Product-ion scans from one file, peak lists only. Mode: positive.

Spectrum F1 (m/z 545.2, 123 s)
```
53.5 | 39
57.4 | 44
60.0 | 42
67.7 | 42
84.6 | 45
107.0 | 44
139.9 | 43
168.1 | 49
173.8 | 44
200.7 | 54
210.6 | 40
245.1 | 100
260.0 | 53
303.1 | 52
316.6 | 45
318.7 | 47
408.0 | 51
```

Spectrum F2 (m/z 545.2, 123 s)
```
53.1 | 55
53.8 | 47
58.3 | 59
80.6 | 60
97.1 | 54
112.0 | 63
182.3 | 64
220.0 | 100
269.3 | 63
430.7 | 60
430.8 | 64
461.5 | 62
```

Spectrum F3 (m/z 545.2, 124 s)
```
100.1 | 17
165.7 | 13
166.7 | 14
210.2 | 14
215.0 | 100
238.7 | 13
245.1 | 77
269.5 | 15
304.2 | 16
304.3 | 28
383.1 | 92
545.2 | 58
```

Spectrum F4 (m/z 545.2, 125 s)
```
50.3 | 62
52.2 | 76
76.3 | 68
98.2 | 65
128.4 | 72
220.0 | 100
228.4 | 67
233.3 | 65
281.2 | 82
327.6 | 71
338.7 | 88
419.3 | 68
477.6 | 69
```

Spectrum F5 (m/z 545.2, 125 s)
```
51.9 | 51
62.0 | 52
67.7 | 55
127.3 | 62
134.2 | 56
173.3 | 54
203.9 | 60
220.0 | 100
226.6 | 55
249.4 | 54
291.7 | 71
358.3 | 59
460.4 | 57
```

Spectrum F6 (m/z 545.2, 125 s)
```
87.1 | 12
90.5 | 16
94.1 | 12
98.8 | 12
100.1 | 11
100.7 | 13
112.6 | 13
118.1 | 11
215.0 | 100
226.1 | 12
245.1 | 59
383.1 | 48
545.2 | 22
```

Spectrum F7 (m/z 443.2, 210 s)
```
150.0 | 4
163.0 | 6
203.1 | 2
205.0 | 7
206.1 | 11
218.1 | 2
219.1 | 12
230.1 | 6
231.1 | 3
258.1 | 8
275.1 | 3
297.1 | 3
355.2 | 2
359.1 | 10
369.1 | 8
387.1 | 10
425.2 | 4
443.2 | 100
```

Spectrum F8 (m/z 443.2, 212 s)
```
131.0 | 15
150.0 | 21
163.0 | 100
176.0 | 18
203.1 | 17
205.0 | 54
206.1 | 87
215.1 | 20
219.1 | 94
230.1 | 21
231.1 | 44
283.1 | 16
297.1 | 43
325.1 | 16
327.1 | 18
355.2 | 26
359.1 | 57
443.2 | 91
```

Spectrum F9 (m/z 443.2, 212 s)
```
53.7 | 83
93.9 | 73
116.2 | 75
123.7 | 75
132.9 | 75
167.5 | 88
169.7 | 72
220.0 | 100
332.5 | 78
```

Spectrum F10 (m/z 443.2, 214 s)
```
59.0 | 73
60.7 | 72
62.5 | 63
87.6 | 67
115.2 | 74
210.2 | 68
220.0 | 100
307.3 | 72
378.1 | 84
389.9 | 83
```

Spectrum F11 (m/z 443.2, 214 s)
```
150.0 | 6
163.0 | 2
205.0 | 8
206.1 | 10
215.1 | 2
215.6 | 5
215.6 | 3
219.1 | 10
220.1 | 2
230.1 | 6
258.1 | 8
355.2 | 2
359.1 | 10
369.1 | 6
387.1 | 12
425.2 | 2
443.2 | 100
443.3 | 3
```

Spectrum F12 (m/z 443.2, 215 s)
```
85.4 | 2
104.2 | 2
163.0 | 5
205.0 | 10
206.1 | 12
215.6 | 13
219.1 | 13
220.1 | 4
230.1 | 4
258.1 | 4
297.1 | 3
311.1 | 3
359.1 | 9
369.1 | 4
387.1 | 13
425.2 | 3
443.2 | 100
443.3 | 3
```
